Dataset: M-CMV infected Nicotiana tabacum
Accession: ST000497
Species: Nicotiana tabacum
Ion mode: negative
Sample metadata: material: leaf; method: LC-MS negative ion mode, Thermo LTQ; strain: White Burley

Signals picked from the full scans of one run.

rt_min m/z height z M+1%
0.68 544.9 2.8e3 - -
0.68 326.0 2.7e3 - -
0.68 308.0 2.6e3 - -
0.68 155.1 2.5e3 - -
0.68 513.0 2.5e3 - -
0.68 813.9 2.4e3 - -
0.68 644.0 2.4e3 1 58
0.68 396.1 2.2e3 - -
0.68 574.1 2.1e3 - -
0.68 830.9 2.0e3 - -
0.68 728.6 1.9e3 - -
0.68 617.2 1.9e3 - -
0.68 394.0 1.9e3 - -
0.68 334.2 1.7e3 - -
0.68 555.1 1.4e3 - -
0.68 757.0 1.4e3 - -
0.68 573.0 1.3e3 - -
0.69 173.2 4.8e3 - -
0.69 388.0 4.8e3 - -
0.69 469.1 4.3e3 - -
0.69 227.1 3.5e3 - -
0.69 590.9 3.3e3 - -
0.69 241.0 3.3e3 - -
0.69 498.1 3.2e3 - -
0.69 514.0 2.9e3 - -
0.69 389.0 2.6e3 - -
0.69 581.0 2.3e3 - -
0.69 476.1 2.1e3 - -
0.69 584.0 1.8e3 - -
0.69 569.1 1.5e3 - -
0.69 481.0 1.5e3 - -
0.70 193.1 5.1e3 - -
0.70 315.0 4.3e3 - -
0.70 304.0 3.5e3 - -
0.70 228.2 3.1e3 - -
0.70 281.1 2.9e3 - -
0.70 358.3 2.9e3 - -
0.70 589.0 2.2e3 - -
0.70 530.9 1.4e3 - -
0.70 351.9 1.2e3 - -
0.70 720.1 9.4e2 - -
0.71 207.2 4.9e3 - -
0.71 150.2 2.5e3 - -
0.71 176.1 1.8e3 - -
0.71 466.9 1.5e3 - -
0.71 196.2 1.2e3 - -
0.71 685.0 1.2e3 - -
0.71 667.0 1.0e3 - -
0.71 674.2 9.8e2 - -
0.71 639.3 8.0e2 - -
0.72 337.1 5.2e3 1 37
0.72 321.0 3.8e3 - -
0.72 170.2 2.2e3 - -
0.72 541.0 1.9e3 - -
0.72 273.1 1.7e3 - -
0.72 139.1 1.6e3 - -
0.72 482.1 1.4e3 - -
0.72 328.1 1.4e3 - -
0.72 691.9 1.3e3 - -
0.72 577.9 1.2e3 - -
0.72 609.1 1.2e3 - -
0.72 532.0 1.1e3 - -
0.72 564.1 1.0e3 - -
0.72 153.1 2.8e3 - -
0.72 339.0 2.7e3 - -
0.72 421.9 2.2e3 - -
0.72 278.1 1.9e3 - -
0.72 303.0 1.6e3 - -
0.72 508.0 1.6e3 - -
0.72 313.0 1.6e3 - -
0.72 182.2 1.4e3 - -
0.72 543.9 1.4e3 - -
0.72 605.6 1.3e3 - -
0.72 314.0 1.3e3 - -
0.72 561.9 1.2e3 - -
0.72 319.7 1.1e3 - -
0.72 489.8 1.1e3 - -
0.72 685.9 1.0e3 - -
0.72 467.9 8.2e2 - -
0.72 670.2 6.2e2 - -
0.73 354.1 4.2e3 - -
0.73 398.8 3.1e3 - -
0.73 362.8 2.1e3 - -
0.73 100.2 2.1e3 - -
0.73 345.0 1.9e3 - -
0.73 400.0 1.5e3 - -
0.73 475.2 9.4e2 - -
0.73 753.0 7.4e2 - -
0.73 770.1 6.0e2 - -
0.74 256.8 3.8e3 - -
0.74 111.1 3.3e3 - -
0.74 535.1 2.1e3 - -
0.74 290.2 2.0e3 - -
0.74 452.6 1.7e3 - -
0.74 482.7 1.5e3 - -
0.74 517.8 1.2e3 - -
0.74 525.0 1.2e3 - -
0.74 419.9 1.2e3 - -
0.74 460.0 9.2e2 - -
0.74 616.2 7.4e2 - -
